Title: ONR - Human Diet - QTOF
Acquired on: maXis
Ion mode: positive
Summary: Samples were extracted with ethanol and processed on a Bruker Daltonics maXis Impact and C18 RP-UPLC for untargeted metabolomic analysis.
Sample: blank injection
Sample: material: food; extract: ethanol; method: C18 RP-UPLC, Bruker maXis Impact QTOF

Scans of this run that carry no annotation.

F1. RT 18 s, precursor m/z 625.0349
strong (>30%): 622.0287
medium (5-30%): 540.0066 623.0316
weak (<5%): 393.9706 455.9880 475.9933 477.9895 558.0176

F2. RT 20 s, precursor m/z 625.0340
strong (>30%): 622.0289
medium (5-30%): 540.0062 623.0317
weak (<5%): 393.9705 455.9875 475.9945 477.9899 558.0170

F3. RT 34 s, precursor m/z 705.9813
strong (>30%): 602.0217 644.0120 705.9816
medium (5-30%): 582.0182 603.0339 622.0217 645.0102 646.0076 685.9783

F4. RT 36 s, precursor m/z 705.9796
strong (>30%): 602.0230 644.0093 705.9789
medium (5-30%): 603.0266 622.0202 645.0092 685.9737
weak (<5%): 540.0124 573.6985 582.0072

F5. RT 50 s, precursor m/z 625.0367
strong (>30%): 622.0287
medium (5-30%): 540.0060 623.0321
weak (<5%): 393.9706 455.9865 475.9948 477.9901 558.0161

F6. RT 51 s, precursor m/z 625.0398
strong (>30%): 622.0285
medium (5-30%): 540.0060 623.0317
weak (<5%): 393.9716 455.9869 475.9940 477.9888 558.0164

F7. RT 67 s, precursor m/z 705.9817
strong (>30%): 602.0297 644.0108 705.9820
medium (5-30%): 645.0167 646.0242 685.9662
weak (<5%): 582.0143 622.0287

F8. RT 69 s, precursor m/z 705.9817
strong (>30%): 602.0233 644.0113 705.9828
medium (5-30%): 582.0117 622.0353 645.0098 685.9745
weak (<5%): 646.0190

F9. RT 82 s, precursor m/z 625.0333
strong (>30%): 622.0287
medium (5-30%): 540.0065 623.0316
weak (<5%): 393.9696 455.9864 475.9920 477.9888 558.0175

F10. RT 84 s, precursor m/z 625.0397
strong (>30%): 622.0289
medium (5-30%): 540.0067 623.0316
weak (<5%): 393.9716 455.9883 475.9939 477.9893 558.0173

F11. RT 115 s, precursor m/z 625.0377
strong (>30%): 622.0287
medium (5-30%): 540.0060 623.0321
weak (<5%): 393.9703 455.9874 475.9940 477.9901 558.0175

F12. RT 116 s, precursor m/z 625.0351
strong (>30%): 622.0290
medium (5-30%): 540.0068 623.0320
weak (<5%): 393.9713 455.9876 475.9943 477.9901 558.0169

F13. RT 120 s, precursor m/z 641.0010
strong (>30%): 602.0254

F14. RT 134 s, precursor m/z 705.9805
strong (>30%): 602.0247 644.0114 705.9772
medium (5-30%): 603.0334 645.0114 657.9804 685.9745
weak (<5%): 582.0222 622.0413

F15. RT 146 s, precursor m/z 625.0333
strong (>30%): 622.0288
medium (5-30%): 540.0065 623.0317
weak (<5%): 393.9706 475.9941 477.9896 558.0170

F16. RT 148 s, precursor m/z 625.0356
strong (>30%): 622.0288
medium (5-30%): 540.0065 623.0315
weak (<5%): 393.9723 475.9935 477.9894 558.0168

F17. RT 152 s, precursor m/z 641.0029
strong (>30%): 602.0244

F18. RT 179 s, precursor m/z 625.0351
strong (>30%): 622.0286
medium (5-30%): 540.0058 623.0318
weak (<5%): 393.9709 475.9927 477.9909 558.0175

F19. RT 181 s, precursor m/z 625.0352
strong (>30%): 622.0287
medium (5-30%): 540.0062 623.0319
weak (<5%): 393.9711 455.9886 475.9944 477.9890 558.0172

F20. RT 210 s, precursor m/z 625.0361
strong (>30%): 622.0286
medium (5-30%): 540.0060 623.0312
weak (<5%): 393.9703 455.9872 475.9925 477.9892 558.0163

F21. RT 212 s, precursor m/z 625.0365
strong (>30%): 622.0286
medium (5-30%): 540.0057 623.0314
weak (<5%): 393.9710 455.9879 475.9946 477.9890 558.0174

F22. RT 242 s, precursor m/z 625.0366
strong (>30%): 622.0289
medium (5-30%): 540.0059 623.0316
weak (<5%): 393.9710 455.9884 475.9920 477.9899 558.0162

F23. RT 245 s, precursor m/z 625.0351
strong (>30%): 622.0288
medium (5-30%): 540.0065 623.0327
weak (<5%): 393.9708 475.9938 477.9899 558.0159

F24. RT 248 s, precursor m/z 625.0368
strong (>30%): 622.0289
medium (5-30%): 540.0059 623.0314
weak (<5%): 393.9711 475.9942 477.9900 558.0170

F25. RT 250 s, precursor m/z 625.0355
strong (>30%): 622.0289
medium (5-30%): 540.0070 623.0316
weak (<5%): 393.9714 455.9878 475.9949 477.9898 558.0169

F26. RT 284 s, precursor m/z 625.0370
strong (>30%): 622.0289
medium (5-30%): 540.0067 623.0319
weak (<5%): 455.9878 475.9945 477.9893 558.0175

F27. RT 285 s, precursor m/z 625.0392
strong (>30%): 622.0286
medium (5-30%): 540.0060 623.0320
weak (<5%): 393.9717 455.9872 475.9940 477.9897 558.0164

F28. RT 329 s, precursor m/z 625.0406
strong (>30%): 622.0292
medium (5-30%): 540.0062 623.0313
weak (<5%): 393.9710 475.9934 477.9890 558.0168

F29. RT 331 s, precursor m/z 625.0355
strong (>30%): 622.0291
medium (5-30%): 540.0061 623.0320
weak (<5%): 393.9716 455.9885 475.9956 477.9904 558.0162

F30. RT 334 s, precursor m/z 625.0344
strong (>30%): 622.0290
medium (5-30%): 540.0067 623.0312
weak (<5%): 393.9710 455.9864 475.9932 477.9893 558.0171

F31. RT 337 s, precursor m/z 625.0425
strong (>30%): 622.0290
medium (5-30%): 540.0060 623.0314
weak (<5%): 393.9715 475.9945 477.9890 558.0175

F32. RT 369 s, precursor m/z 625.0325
strong (>30%): 622.0288
medium (5-30%): 540.0064 623.0312
weak (<5%): 393.9712 455.9877 475.9933 477.9893 558.0175

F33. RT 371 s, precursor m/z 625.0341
strong (>30%): 622.0287
medium (5-30%): 540.0064 623.0319
weak (<5%): 393.9702 455.9879 475.9943 477.9892 558.0179

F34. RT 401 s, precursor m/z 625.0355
strong (>30%): 622.0289
medium (5-30%): 540.0070 623.0317
weak (<5%): 393.9700 455.9876 475.9942 477.9884 558.0171

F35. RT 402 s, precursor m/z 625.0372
strong (>30%): 622.0289
medium (5-30%): 540.0070 623.0319
weak (<5%): 393.9711 455.9883 477.9911 558.0170

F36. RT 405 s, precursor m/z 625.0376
strong (>30%): 622.0287
medium (5-30%): 540.0055 623.0323
weak (<5%): 393.9709 455.9881 475.9952 477.9893 558.0172

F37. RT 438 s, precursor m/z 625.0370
strong (>30%): 622.0291
medium (5-30%): 540.0067 623.0316
weak (<5%): 455.9875 475.9943 477.9900 558.0162

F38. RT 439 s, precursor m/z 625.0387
strong (>30%): 622.0289
medium (5-30%): 540.0060 623.0327
weak (<5%): 393.9715 455.9877 475.9946 477.9894 558.0167

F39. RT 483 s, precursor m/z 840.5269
strong (>30%): 146.9817 723.4957 782.5666 783.5731
medium (5-30%): 184.0733 599.5009 600.5012 724.5075 784.5723 840.5191

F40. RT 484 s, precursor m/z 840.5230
strong (>30%): 146.9828 184.0751 599.5031 723.4904 782.5655 783.5709
medium (5-30%): 86.0964 600.5066 724.4886 784.5760

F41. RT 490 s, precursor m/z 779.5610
strong (>30%): 146.9818 577.5201 599.5020 723.4929
medium (5-30%): 86.0969 184.0733 504.3468 578.5233 600.5056 724.4999

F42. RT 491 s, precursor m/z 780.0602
strong (>30%): 146.9820 599.5012 723.4924
medium (5-30%): 86.0971 184.0743 467.2573 577.5208 578.5245 600.5070 724.5010

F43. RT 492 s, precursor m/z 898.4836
strong (>30%): 782.5663
medium (5-30%): 146.9814 504.3445 577.5151 578.5152 599.5032 723.4993 724.5018 783.5693 894.4678

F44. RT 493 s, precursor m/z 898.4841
strong (>30%): 146.9817 723.4899 782.5713 783.5662
medium (5-30%): 504.3465 577.5259 599.5028 600.5010 724.4954 896.4742

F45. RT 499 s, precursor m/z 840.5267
strong (>30%): 146.9828 723.4904 782.5693 783.5711
medium (5-30%): 184.0734 577.5224 599.5028 600.5034 724.4976 784.5752

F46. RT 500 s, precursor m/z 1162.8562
strong (>30%): 782.5667 783.5692
medium (5-30%): 146.9817 184.0723 599.4989 723.4883 724.4958 780.0661 784.5752 1160.3425

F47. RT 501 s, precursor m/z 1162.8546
strong (>30%): 782.5662 783.5662
medium (5-30%): 86.0968 184.0712 599.5052 600.4966 723.5000 724.4978 784.5716 1159.8478

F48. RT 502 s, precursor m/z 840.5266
strong (>30%): 146.9832 599.4997 723.4938 782.5670 783.5720
medium (5-30%): 184.0723 600.5043 724.5051 784.5757 840.5322

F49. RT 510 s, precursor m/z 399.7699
strong (>30%): 163.0133 311.2951 321.2108 339.2227
medium (5-30%): 124.9997 313.2053 322.2154 331.2170 340.2261 357.2342

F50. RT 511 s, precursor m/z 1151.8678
strong (>30%): 184.0735 723.4896 760.5878 782.5692 783.5719
medium (5-30%): 86.0963 599.4938 724.4986 761.5876 784.5734

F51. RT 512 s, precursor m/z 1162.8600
strong (>30%): 723.4911 782.5667 783.5682
medium (5-30%): 146.9814 184.0767 504.3494 577.5178 599.5035 724.4937 784.5740

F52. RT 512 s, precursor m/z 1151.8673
strong (>30%): 184.0736 760.5863 782.5707 783.5693
medium (5-30%): 146.9834 599.5054 723.5020 724.4927 761.5856 762.5917

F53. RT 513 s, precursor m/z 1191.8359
strong (>30%): 782.5667 783.5674
medium (5-30%): 86.0971 146.9807 184.0698 599.5026 723.4952 784.5685
weak (<5%): 577.5302 600.5027

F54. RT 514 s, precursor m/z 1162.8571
strong (>30%): 782.5657 783.5693
medium (5-30%): 146.9813 184.0722 478.3292 577.5331 599.4995 723.4969 724.4985 784.5795

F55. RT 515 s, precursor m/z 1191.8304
strong (>30%): 782.5695 783.5726
medium (5-30%): 146.9811 184.0752 599.5025 723.4957 724.5015 725.5038 784.5722 840.5291

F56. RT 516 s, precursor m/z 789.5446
strong (>30%): 184.0741 504.3425 653.5501
medium (5-30%): 185.0750 478.3324 479.3293 505.3498 577.5225 603.5356 654.5450

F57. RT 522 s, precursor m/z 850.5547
strong (>30%): 146.9819 504.3444 599.5012 723.4972 782.5660 783.5734
medium (5-30%): 275.9705 478.3275 724.5015 784.5663

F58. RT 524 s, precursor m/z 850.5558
strong (>30%): 146.9818 599.5052 723.4908 782.5677 783.5713
medium (5-30%): 275.9718 478.3300 504.3431 577.5201 724.4901

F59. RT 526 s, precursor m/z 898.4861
strong (>30%): 782.5659 783.5672
medium (5-30%): 86.0965 146.9818 184.0721 577.5280 599.5012 723.4899 724.4932 784.5692

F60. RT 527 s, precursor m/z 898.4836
strong (>30%): 723.4877 782.5660 783.5698
medium (5-30%): 86.0973 146.9821 325.0010 577.5123 599.5002 724.4973 784.5717

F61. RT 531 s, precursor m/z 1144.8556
strong (>30%): 782.5664 783.5742
medium (5-30%): 146.9812 184.0735 599.4966 723.4940 724.4908 760.5734 784.5779
weak (<5%): 833.5862

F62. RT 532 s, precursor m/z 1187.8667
strong (>30%): 782.5663 783.5706
medium (5-30%): 146.9814 184.0718 599.4957 723.4897 724.4952 784.5705 832.5793 833.5881

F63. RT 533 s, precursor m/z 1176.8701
strong (>30%): 184.0737 723.4969 760.5833 782.5651 783.5671
medium (5-30%): 724.5077 761.5810 773.5188 832.5905 833.5803

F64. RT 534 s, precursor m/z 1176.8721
strong (>30%): 184.0732 782.5654 783.5765
medium (5-30%): 599.5029 723.4915 760.5880 761.5857 810.5990 832.5798 833.5883

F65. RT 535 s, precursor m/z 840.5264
strong (>30%): 146.9813 723.4908 782.5669 783.5712
medium (5-30%): 184.0736 577.5176 599.5041 600.5015 724.4998 784.5770

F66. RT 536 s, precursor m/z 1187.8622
strong (>30%): 723.4904 782.5676 783.5692
medium (5-30%): 146.9818 184.0717 577.5142 599.4990 784.5699 832.5804 833.5762

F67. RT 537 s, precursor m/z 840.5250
strong (>30%): 146.9823 723.4928 782.5679 783.5718
medium (5-30%): 184.0740 577.5176 578.5212 599.5025 724.4964 840.5266

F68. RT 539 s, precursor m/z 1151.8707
strong (>30%): 184.0733 760.5868 782.5693
medium (5-30%): 146.9824 599.5046 723.4942 724.5005 761.5924 783.5690 784.5713

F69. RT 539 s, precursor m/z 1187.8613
strong (>30%): 782.5670 783.5704
medium (5-30%): 146.9823 184.0737 599.5015 723.4938 724.4879 784.5792 832.5798 833.5810

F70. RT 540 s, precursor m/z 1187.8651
strong (>30%): 782.5681 783.5687 832.5816
medium (5-30%): 146.9824 184.0726 599.4974 723.4945 773.5114 784.5744 833.5867

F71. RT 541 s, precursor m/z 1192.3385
strong (>30%): 723.4920 782.5662 783.5711
medium (5-30%): 146.9816 184.0726 599.5009 724.4982 784.5706 832.5807 833.5891

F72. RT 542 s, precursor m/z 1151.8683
strong (>30%): 184.0730 760.5835 782.5671 783.5746
medium (5-30%): 146.9832 599.5005 723.4906 724.4986 761.5944 784.5734

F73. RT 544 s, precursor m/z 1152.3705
strong (>30%): 184.0738 760.5823 782.5673 783.5707
medium (5-30%): 146.9816 185.0775 599.4954 723.4921 761.5892 784.5801

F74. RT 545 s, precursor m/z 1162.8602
strong (>30%): 782.5670 783.5755
medium (5-30%): 146.9819 184.0726 599.5029 600.5083 723.4930 724.4979 784.5654 832.5858

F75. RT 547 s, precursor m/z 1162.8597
strong (>30%): 782.5656 783.5684
medium (5-30%): 146.9808 184.0736 599.5018 723.4928 724.4958 760.5924 784.5756 832.5778

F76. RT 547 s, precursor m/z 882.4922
strong (>30%): 305.9815 882.4959
medium (5-30%): 146.9823 303.9893 306.9797 504.3431 577.5228 782.5710
weak (<5%): 599.5085 783.5624

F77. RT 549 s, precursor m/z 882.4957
strong (>30%): 305.9801 882.4883
medium (5-30%): 146.9805 184.0740 283.0193 306.9828 782.5728
weak (<5%): 277.9685 303.9820 504.3549

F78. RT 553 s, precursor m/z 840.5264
strong (>30%): 146.9818 184.0738 577.5193 723.4962 782.5674 783.5712
medium (5-30%): 578.5258 599.5085 600.5071 724.5005

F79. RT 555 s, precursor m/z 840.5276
strong (>30%): 146.9815 184.0738 577.5176 599.4979 653.5535 723.4937 782.5670 783.5679
medium (5-30%): 578.5314 724.4947

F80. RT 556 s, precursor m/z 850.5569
strong (>30%): 146.9807 599.4968 723.4893 782.5667 783.5714
medium (5-30%): 184.0732 275.9707 478.3358 504.3426 505.3476

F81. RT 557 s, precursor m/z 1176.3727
strong (>30%): 184.0737 782.5651 783.5693 808.5855
medium (5-30%): 146.9814 599.5109 723.4977 760.5834 761.5922 832.5836

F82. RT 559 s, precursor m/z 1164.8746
strong (>30%): 184.0746 782.5662 783.5667
medium (5-30%): 146.9818 599.4981 723.4932 724.4916 760.5777 808.5829 809.5877

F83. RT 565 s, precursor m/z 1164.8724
strong (>30%): 184.0741 782.5643 783.5699
medium (5-30%): 146.9815 723.5004 724.4886 760.5889 761.5984 808.5842 809.5830

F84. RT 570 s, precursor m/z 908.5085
strong (>30%): 305.9823 908.5045
medium (5-30%): 104.1069 184.0735 306.9819 723.4933 782.5604
weak (<5%): 146.9799 283.0174 599.5016

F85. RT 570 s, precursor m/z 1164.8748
strong (>30%): 184.0739 782.5655
medium (5-30%): 146.9819 723.4927 749.5150 760.5840 783.5708 786.6063 808.5889 809.5864

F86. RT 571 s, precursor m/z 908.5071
strong (>30%): 305.9804 908.5073
medium (5-30%): 146.9829 306.9844 782.5655 783.5635 906.5133
weak (<5%): 184.0736 307.9888 526.3256

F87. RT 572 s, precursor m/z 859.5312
strong (>30%): 184.0723 283.0209
medium (5-30%): 283.9995 286.0016 478.3291 504.3473 505.3420 577.5136 599.4988 859.5316

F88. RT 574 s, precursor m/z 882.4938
strong (>30%): 305.9802 882.4955
medium (5-30%): 306.9819 307.9805 504.3422 505.3490
weak (<5%): 104.1064 277.9677 289.9861 303.9880

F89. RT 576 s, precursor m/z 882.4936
strong (>30%): 305.9807 882.4907
medium (5-30%): 303.9855 306.9821
weak (<5%): 104.1058 184.0729 286.9912 307.9829 504.3487 603.5314

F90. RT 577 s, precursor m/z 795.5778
strong (>30%): 184.0731
medium (5-30%): 146.9818 185.0793 625.5152 653.5502 654.5533 655.5624 749.5113 782.5710
weak (<5%): 603.5331

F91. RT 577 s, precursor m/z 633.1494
strong (>30%): 633.1502
medium (5-30%): 357.0675
weak (<5%): 224.0627 281.0491 285.0092 299.0661 355.0678 356.0742 358.0686 373.1001

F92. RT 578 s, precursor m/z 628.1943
strong (>30%): 223.0638 355.0701
medium (5-30%): 225.0431 266.9974 281.0523 285.0100 299.0619 356.0702 359.0294 371.1006

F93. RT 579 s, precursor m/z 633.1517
strong (>30%): 633.1500
medium (5-30%): 223.0623 357.0657
weak (<5%): 225.0619 226.0445 284.0524 287.0096 300.0622 301.0602 355.0709

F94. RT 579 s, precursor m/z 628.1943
strong (>30%): 223.0640 299.0602 355.0699 356.0727 625.0389
medium (5-30%): 281.0536 285.0074 341.0195 359.0287 371.1033

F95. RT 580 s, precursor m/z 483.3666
strong (>30%): 483.3667
weak (<5%): 123.0434

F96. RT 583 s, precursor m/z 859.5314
strong (>30%): 184.0738 283.0194
medium (5-30%): 265.9881 284.0190 284.9987 504.3461 577.5219 578.5150 599.5029 859.5315

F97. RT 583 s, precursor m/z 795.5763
strong (>30%): 184.0738 653.5495
medium (5-30%): 146.9821 625.5135 651.5400 654.5545 655.5590 749.5052 782.5748 792.5565

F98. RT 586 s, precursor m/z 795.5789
strong (>30%): 184.0733
medium (5-30%): 146.9811 185.0760 653.5528 654.5531 655.5692 656.5616 782.5759
weak (<5%): 603.5721 626.5227

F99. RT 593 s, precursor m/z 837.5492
strong (>30%): 184.0732 577.5185
medium (5-30%): 578.5204 579.5286 653.5452 782.5655
weak (<5%): 86.0971 97.1010 265.2494 654.5492

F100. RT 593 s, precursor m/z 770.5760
strong (>30%): 184.0731 629.5505
medium (5-30%): 185.0782 341.3067 603.5339 627.5320 630.5529 631.5535
weak (<5%): 124.9998 628.5357

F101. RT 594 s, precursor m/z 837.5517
strong (>30%): 184.0732 577.5204 578.5218
medium (5-30%): 185.0785 579.5226 653.5546 782.5685
weak (<5%): 239.2373 576.5026 699.6304

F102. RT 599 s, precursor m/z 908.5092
strong (>30%): 305.9809 908.5085
medium (5-30%): 283.0180 306.9810 307.9807
weak (<5%): 104.1088 184.0751 289.9811 303.9896 906.5092

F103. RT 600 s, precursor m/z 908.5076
strong (>30%): 305.9809 908.5068
medium (5-30%): 283.0188 306.9823 307.9821
weak (<5%): 104.1064 184.0789 303.9839 906.5222

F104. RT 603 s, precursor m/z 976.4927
strong (>30%): 808.5848 809.5817
medium (5-30%): 146.9812 306.2776 603.5368 625.5090 749.5071 750.5110 782.5655 810.5952

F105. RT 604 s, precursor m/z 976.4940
strong (>30%): 808.5852 809.5886
medium (5-30%): 146.9828 306.2837 577.5153 625.5158 626.5169 749.5138 750.5134 810.5880

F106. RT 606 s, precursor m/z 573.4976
strong (>30%): 573.4963
weak (<5%): 95.0857 123.0398 195.1001 237.1080 269.1384 571.4241

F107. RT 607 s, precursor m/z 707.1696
strong (>30%): 707.1678
medium (5-30%): 357.0678
weak (<5%): 223.0642 299.0656 300.0623 301.0604 355.0696 356.0702 361.0250 373.1043

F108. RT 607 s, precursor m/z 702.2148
strong (>30%): 223.0640 355.0693 356.0710 359.0287 371.1018
medium (5-30%): 281.0510 285.0101 299.0613 341.0175 429.0889

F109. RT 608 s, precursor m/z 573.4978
strong (>30%): 573.4958
medium (5-30%): 571.4156
weak (<5%): 121.1026

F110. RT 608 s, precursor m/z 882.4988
strong (>30%): 305.9812 607.2557 882.4960
medium (5-30%): 184.0718 283.0209 283.9979 286.9884 306.9803 502.3317 608.2665

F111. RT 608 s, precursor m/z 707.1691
strong (>30%): 707.1678
medium (5-30%): 357.0664
weak (<5%): 184.0715 223.0629 281.0494 299.0659 301.0634 355.0706 356.0697 361.0311

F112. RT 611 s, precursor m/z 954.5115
strong (>30%): 184.0734
medium (5-30%): 305.9786 786.5995 787.6045 808.5858 809.5844 908.5099
weak (<5%): 185.0757 782.5704 788.6099

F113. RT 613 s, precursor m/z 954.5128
strong (>30%): 184.0728 786.6024
medium (5-30%): 146.9806 185.0759 305.9796 787.6002 808.5822 809.5815 908.5178 909.5035

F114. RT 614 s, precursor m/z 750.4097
strong (>30%): 184.0742 709.3784 710.3810 711.3809
medium (5-30%): 164.0074 363.2915 709.5170 712.3820 748.5892
weak (<5%): 710.5180

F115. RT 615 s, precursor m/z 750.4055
strong (>30%): 184.0735 709.3782 710.3809 711.3799
medium (5-30%): 164.0094 363.2886 589.5547 709.5153 712.3831
weak (<5%): 185.0781

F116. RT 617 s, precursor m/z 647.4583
strong (>30%): 647.4569
medium (5-30%): 189.1661 264.2688 291.1177 347.1747 441.2935 442.2915 645.5122
weak (<5%): 147.1215 403.2477

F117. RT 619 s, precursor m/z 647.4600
strong (>30%): 647.4629
medium (5-30%): 184.0716 189.1624 190.1684 264.2678 291.1185 347.1771 441.2918 442.2970 645.5149

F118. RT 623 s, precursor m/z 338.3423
strong (>30%): 85.1019 86.0582 102.0910 123.1189 128.1096 135.1171 142.1243 149.1313 296.3323 338.3389
